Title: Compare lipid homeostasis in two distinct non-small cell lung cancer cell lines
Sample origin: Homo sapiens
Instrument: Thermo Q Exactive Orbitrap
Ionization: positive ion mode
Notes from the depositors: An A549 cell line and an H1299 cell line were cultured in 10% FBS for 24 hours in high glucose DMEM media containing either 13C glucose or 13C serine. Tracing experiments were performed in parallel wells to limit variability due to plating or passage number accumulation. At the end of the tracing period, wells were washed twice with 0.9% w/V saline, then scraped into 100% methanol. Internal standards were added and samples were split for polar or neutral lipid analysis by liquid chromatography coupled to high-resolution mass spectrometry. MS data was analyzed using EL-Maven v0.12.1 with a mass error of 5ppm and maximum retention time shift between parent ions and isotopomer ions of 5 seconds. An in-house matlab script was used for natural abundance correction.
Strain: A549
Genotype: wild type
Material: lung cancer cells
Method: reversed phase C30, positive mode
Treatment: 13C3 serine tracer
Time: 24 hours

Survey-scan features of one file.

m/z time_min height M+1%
216.196 1.85 1.5e5 -
214.180 1.87 4.8e5 -
428.322 1.87 4.2e5 22
574.417 1.87 4.2e5 31
384.295 1.87 4.2e5 17
361.222 1.87 4.0e5 -
354.285 1.87 3.7e5 -
370.280 1.87 3.7e5 15
676.486 1.87 3.6e5 25
720.512 1.87 3.4e5 36
387.180 1.87 3.3e5 -
392.264 1.87 2.6e5 -
456.317 1.87 2.4e5 -
326.254 1.87 2.2e5 -
211.169 1.87 2.2e5 -
309.227 1.87 1.9e5 -
522.375 1.87 1.9e5 59
412.291 1.87 1.8e5 -
716.667 1.87 1.6e5 49
286.238 1.87 1.6e5 -
383.204 1.87 1.5e5 -
448.233 1.87 1.5e5 -
500.361 1.87 1.5e5 53
755.533 1.87 1.5e5 103
734.021 1.87 1.4e5 -
478.348 1.87 1.4e5 -
320.207 1.88 2.8e5 -
340.269 1.88 2.0e5 -
418.222 1.88 1.7e5 -
530.390 1.91 3.2e5 -
632.460 1.91 2.8e5 -
239.248 1.92 4.6e5 18
734.527 1.92 2.3e5 39
778.553 1.92 2.2e5 -
733.519 1.92 1.9e5 -
762.540 1.92 1.7e5 -
836.594 1.92 1.6e5 29
682.485 1.92 1.6e5 80
389.178 1.93 3.9e5 31
442.337 1.93 3.0e5 27
